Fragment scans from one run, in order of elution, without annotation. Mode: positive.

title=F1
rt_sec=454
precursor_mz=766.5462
mass/charge,Int. [%]
102.1001,4
172.9608,2
214.9518,2
240.9527,1
252.8575,2
254.9669,1
429.2748,2
467.3087,1
473.9731,3
524.3138,11
525.3214,5
554.3655,2
554.8632,1
583.3854,3
612.4108,2
612.9078,1
685.4327,8
686.4377,4
687.4339,2
723.9933,6
724.2455,4
724.5006,2
724.7579,2
728.5090,2
735.4979,3
746.2660,2
746.5077,2
749.5222,1
750.5110,2
758.5203,2
763.5848,2
764.3279,3
764.5228,3
764.7221,1
764.8718,2
766.5457,100
//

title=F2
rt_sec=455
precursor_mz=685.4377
mass/charge,Int. [%]
104.9632,1
172.9606,1
186.9781,1
519.2528,1
520.2597,1
647.3661,9
648.3643,3
683.4385,1
685.4366,100
//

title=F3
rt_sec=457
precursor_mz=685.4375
mass/charge,Int. [%]
90.9470,1
104.9641,1
186.9751,1
214.9465,1
519.2579,1
647.3635,8
648.3687,3
682.4397,1
683.6329,1
685.4363,100
//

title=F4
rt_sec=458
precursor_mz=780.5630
mass/charge,Int. [%]
126.0294,3
138.0304,5
144.0425,1
168.0441,2
186.0560,2
204.0682,2
226.0527,2
284.0972,1
389.2402,1
435.2808,1
438.2814,1
473.9764,1
493.6568,1
496.3231,1
512.6706,1
524.3159,18
525.3195,4
526.3234,1
538.3322,9
539.3371,3
540.3361,1
554.3680,1
583.3891,1
612.4165,1
647.3643,1
670.4564,1
699.4797,1
724.2437,1
738.5077,1
767.5273,3
767.7789,4
768.0328,4
768.2792,2
768.5353,1
780.5626,100
//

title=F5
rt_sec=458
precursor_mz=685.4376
mass/charge,Int. [%]
184.8658,1
240.9510,1
254.9669,1
519.2595,2
520.2620,1
647.3657,6
648.3666,3
649.3764,1
683.4271,1
683.5778,1
685.4370,100
//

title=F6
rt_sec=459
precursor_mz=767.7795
mass/charge,Int. [%]
102.0979,8
254.9655,5
380.2343,4
415.9221,4
435.2880,4
438.2794,5
467.3022,3
493.3189,4
519.2643,3
551.3589,3
583.3932,8
612.4197,5
612.9122,4
641.4338,5
670.9597,3
679.4570,4
685.4357,17
686.4391,8
709.7426,6
723.9996,6
724.2461,7
724.4935,6
724.7458,4
735.0215,4
735.1008,4
735.4995,3
739.2728,3
749.5366,3
749.7667,4
755.9138,3
764.5181,12
764.9218,3
765.1225,7
765.4125,5
765.5284,4
767.7794,100
//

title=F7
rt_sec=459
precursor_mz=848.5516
mass/charge,Int. [%]
524.3170,7
538.3324,4
780.5631,100
781.5649,50
782.2830,3
782.5682,11
796.8050,3
808.0552,4
829.8146,4
830.0699,3
844.8214,4
845.0789,5
845.3363,3
//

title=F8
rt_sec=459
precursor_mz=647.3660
mass/charge,Int. [%]
132.9607,2
158.9388,2
186.9755,2
608.4172,14
609.4254,2
645.4026,2
645.4451,2
647.3635,100
//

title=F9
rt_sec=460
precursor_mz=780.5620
mass/charge,Int. [%]
126.0292,2
138.0301,4
144.0408,1
168.0443,3
186.0560,2
204.0670,1
226.0531,2
284.0963,2
299.2446,1
409.2612,1
496.3243,1
510.3005,1
524.3174,16
525.3220,4
526.3269,1
538.3324,10
539.3357,3
540.3392,1
554.3752,1
583.3903,1
670.9633,1
767.5223,1
767.7772,1
768.0314,2
768.2820,1
768.7752,1
780.5616,100
//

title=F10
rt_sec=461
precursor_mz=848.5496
mass/charge,Int. [%]
524.3151,6
538.3328,3
780.5612,100
781.5668,46
782.5666,14
//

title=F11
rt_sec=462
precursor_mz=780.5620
mass/charge,Int. [%]
126.0300,2
138.0302,5
144.0421,2
168.0438,3
186.0561,2
204.0667,1
226.0531,2
244.0635,1
284.0970,1
438.2778,1
447.2828,1
510.3022,1
524.3166,17
525.3184,5
526.3323,1
538.3318,12
539.3361,3
554.3718,1
583.3926,1
583.8847,1
670.4536,1
728.4980,1
767.5262,1
767.7737,2
768.0301,2
768.2780,1
768.5291,1
780.5615,100
//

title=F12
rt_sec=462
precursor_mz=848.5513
mass/charge,Int. [%]
524.3155,8
538.3307,6
780.5601,100
781.5643,45
782.0326,3
782.2899,4
782.5634,12
783.5656,3
807.8000,3
830.0694,5
844.5806,4
844.8303,7
845.0789,4
//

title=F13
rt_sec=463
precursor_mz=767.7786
mass/charge,Int. [%]
102.0993,9
186.1022,4
313.1834,4
357.8835,3
380.2346,6
409.2599,5
415.9373,4
438.2820,6
496.3298,4
525.3484,6
525.8456,7
532.0206,4
554.3678,7
554.8608,5
612.4100,8
642.4245,4
685.4380,21
686.4376,14
687.4426,4
699.4844,4
709.7407,6
723.9821,4
724.4971,10
734.8954,7
735.2384,4
735.6801,4
749.5087,4
750.0190,6
758.0196,4
764.5249,5
764.7547,4
765.1732,3
765.4149,9
765.5175,5
766.1573,5
767.7786,100
//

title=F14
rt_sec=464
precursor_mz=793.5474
mass/charge,Int. [%]
99.0513,11
254.9685,8
435.2849,6
438.2807,8
447.2874,6
468.3090,6
473.9819,6
493.3237,9
512.6722,7
525.3450,7
552.0297,7
554.3679,11
583.8956,8
612.4182,16
641.4338,9
641.9289,6
670.4496,8
699.9813,12
729.0095,7
735.2476,8
762.3198,7
771.7772,7
781.5436,14
782.0391,36
782.2919,64
782.5400,56
782.7893,24
786.5483,6
790.5311,8
791.5745,6
793.5446,100
//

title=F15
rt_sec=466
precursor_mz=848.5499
mass/charge,Int. [%]
524.3165,6
538.3330,3
780.5612,100
781.5651,48
782.2894,3
782.5616,12
829.8217,6
830.0671,3
844.5806,5
845.0906,4
845.3333,4
//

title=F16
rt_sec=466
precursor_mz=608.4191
mass/charge,Int. [%]
90.9476,4
104.9642,3
137.9100,4
172.9590,5
176.0444,3
186.9756,4
240.9454,3
254.9694,4
323.1528,4
605.4156,4
608.4196,100
//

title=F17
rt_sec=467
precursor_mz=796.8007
mass/charge,Int. [%]
240.9525,3
415.9320,3
438.2818,4
467.3006,4
493.3294,3
493.6538,3
525.3460,4
670.4473,3
767.5225,4
779.5302,3
780.1242,3
780.3276,3
781.3394,3
781.5330,5
782.0394,48
782.2919,69
782.5418,81
782.7252,3
782.7904,58
783.0408,27
783.2897,12
783.5394,4
792.9472,3
793.0490,17
793.1494,4
793.2968,54
793.3987,3
793.4421,3
793.5464,73
793.7958,43
793.9430,4
794.0441,25
794.1471,3
794.3018,13
794.5670,8
796.7982,100
//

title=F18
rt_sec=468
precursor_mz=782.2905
mass/charge,Int. [%]
524.3174,7
525.3408,3
538.3336,4
767.5256,4
767.7803,6
768.0298,5
780.5617,100
782.2891,65
//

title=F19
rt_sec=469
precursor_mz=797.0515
mass/charge,Int. [%]
214.9480,4
435.2768,4
454.9620,6
474.3113,4
512.6755,3
612.4166,4
699.4822,3
699.9674,4
724.4907,4
761.0222,4
767.7734,7
768.0353,5
780.3254,3
781.3397,5
781.5289,4
781.9529,4
782.0369,66
782.1290,4
782.2896,100
782.5394,92
782.7900,65
782.9281,4
783.0393,36
783.2894,14
783.5461,6
793.0452,11
793.1445,5
793.2953,52
793.5445,70
793.7966,56
793.9362,8
794.0436,22
794.1360,5
794.2984,15
794.5771,47
797.0504,90
//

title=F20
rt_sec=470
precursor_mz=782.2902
mass/charge,Int. [%]
524.3181,6
538.3330,4
767.5239,4
767.7788,8
768.0312,7
768.2797,5
780.5625,100
782.2892,94
//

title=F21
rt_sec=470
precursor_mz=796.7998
mass/charge,Int. [%]
524.3151,5
767.5239,4
781.7388,3
781.9401,4
782.0366,30
782.2903,53
782.5388,49
782.7898,42
783.0404,22
783.2908,6
793.0458,16
793.1494,4
793.2957,32
793.5449,42
793.6339,3
793.7969,35
793.9363,4
794.0438,12
794.3012,11
794.5770,100
796.8004,61
//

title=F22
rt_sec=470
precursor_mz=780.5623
mass/charge,Int. [%]
116.1165,2
409.2537,3
409.7591,3
435.2783,3
438.2817,2
454.9633,3
467.3012,3
473.9793,3
474.3064,4
493.3245,4
512.6741,3
513.0060,2
524.3170,10
525.3257,2
525.8489,3
532.0220,3
538.3353,5
554.3706,3
583.3901,4
583.8953,2
641.4289,3
670.4518,2
670.9568,2
699.4748,3
728.5012,2
758.0255,2
767.5259,5
767.7783,11
768.0272,9
768.2787,6
768.5329,3
777.5234,2
780.5619,100
//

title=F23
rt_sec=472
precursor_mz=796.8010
mass/charge,Int. [%]
524.3176,6
552.3484,4
782.0399,15
782.2898,23
782.5400,22
782.7925,16
783.0418,7
793.0428,6
793.2985,15
793.5467,17
793.7965,10
794.0483,6
794.2964,4
794.5799,100
796.8010,23
//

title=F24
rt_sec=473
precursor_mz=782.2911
mass/charge,Int. [%]
117.0645,1
380.2334,1
409.2581,2
409.7653,2
415.9317,2
435.2808,2
438.2827,2
467.3049,2
473.9774,2
474.3133,1
493.3225,2
496.3244,2
512.6688,2
524.3254,1
525.3452,2
525.8483,2
538.3346,2
554.3699,2
612.4185,2
670.4597,2
728.4952,2
729.0140,2
757.5249,2
767.5281,5
767.7783,6
768.0306,6
768.2795,4
768.5352,2
779.7263,3
779.9246,2
780.1238,3
780.3215,2
780.5606,24
782.2898,100
//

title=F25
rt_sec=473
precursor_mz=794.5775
mass/charge,Int. [%]
126.0301,1
138.0311,4
168.0438,1
186.0563,1
226.0520,2
244.0634,1
284.0975,1
409.2632,1
435.2776,1
438.2823,1
512.6695,1
524.3192,15
525.3198,3
532.3581,1
538.3318,1
552.3466,9
553.3508,2
583.3954,1
612.4130,1
641.4316,2
779.7235,1
779.9238,1
781.3417,1
781.5392,1
782.0426,12
782.2905,17
782.5399,13
782.7937,9
783.0462,4
783.3164,1
791.5405,1
792.9459,1
793.0490,10
794.5783,100
//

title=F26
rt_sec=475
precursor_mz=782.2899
mass/charge,Int. [%]
377.2364,2
380.2397,2
409.2591,2
415.9336,2
435.2764,2
438.2825,2
454.9655,2
467.3036,2
467.8063,2
473.9761,2
474.3064,1
496.3245,2
496.8277,2
512.6696,1
525.3478,2
532.3559,1
554.3636,2
583.3917,3
612.4073,2
641.4341,2
641.9369,2
670.9569,2
699.4704,1
699.9801,1
738.5120,2
767.5264,5
767.7774,4
768.0284,8
768.2788,4
768.5264,3
779.5264,2
779.9333,2
780.1260,2
780.5617,13
782.2896,100
//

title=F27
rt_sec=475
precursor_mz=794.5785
mass/charge,Int. [%]
126.0291,1
138.0305,3
168.0440,2
186.0559,1
204.0672,1
226.0502,1
284.0955,1
435.2746,1
438.2818,1
512.6722,1
524.3170,16
525.3201,5
526.3284,1
538.3321,1
552.3506,9
553.3546,4
554.3617,1
583.3968,1
612.4150,1
641.9332,1
699.9769,1
738.5093,1
781.3304,1
782.0392,7
782.2907,13
782.5376,10
782.7908,6
783.0414,2
783.2930,1
786.5394,1
791.5230,1
791.7434,1
792.7625,1
792.9297,1
793.0470,6
794.5782,100
//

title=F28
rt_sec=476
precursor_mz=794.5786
mass/charge,Int. [%]
126.0278,2
138.0309,3
168.0441,3
169.0479,1
186.0576,2
204.0664,1
226.0517,2
244.0631,1
284.0975,1
299.2492,1
438.2792,1
454.9641,1
496.8315,1
524.3171,14
525.3249,5
526.3237,1
538.3322,2
552.3495,10
553.3525,3
554.3639,1
554.8716,1
641.4435,1
699.4684,1
775.2720,1
782.0384,5
782.2924,11
782.5394,8
782.7924,5
783.0416,2
783.2969,1
786.5351,1
791.3319,1
792.9493,1
793.0439,7
794.5806,100
//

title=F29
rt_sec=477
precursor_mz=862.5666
mass/charge,Int. [%]
524.3190,6
552.3510,4
782.2858,4
782.5416,3
794.5795,100
795.5818,43
796.5790,13
797.0549,4
818.5620,4
819.0676,3
844.0840,3
844.3330,4
844.8367,3
859.0882,4
//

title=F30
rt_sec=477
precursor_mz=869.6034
mass/charge,Int. [%]
416.2676,6
473.9800,7
782.0340,7
782.2833,16
782.5347,16
787.0423,7
793.2960,6
796.7988,17
797.0428,8
797.3037,8
807.8104,6
808.3107,7
815.5587,6
829.8316,14
830.0736,12
830.3127,9
830.5847,9
833.0688,7
841.5795,6
851.8297,7
852.3239,7
852.5862,15
854.5936,23
854.8430,27
855.0934,27
855.3453,18
855.5978,29
855.8476,11
866.0988,20
866.3447,40
866.5965,38
866.8487,20
867.1000,18
867.3422,7
867.5825,10
869.6021,100
//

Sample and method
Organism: Paenibacillus
Acquired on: impact HD
Study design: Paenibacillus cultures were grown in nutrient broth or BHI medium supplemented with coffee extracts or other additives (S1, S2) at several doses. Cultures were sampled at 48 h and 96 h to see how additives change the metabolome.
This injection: medium: Nutrient Broth; material: bacterial culture extract; time: 48 h
Dataset: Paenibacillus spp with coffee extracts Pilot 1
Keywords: Paenibacillus, Coffee
MassIVE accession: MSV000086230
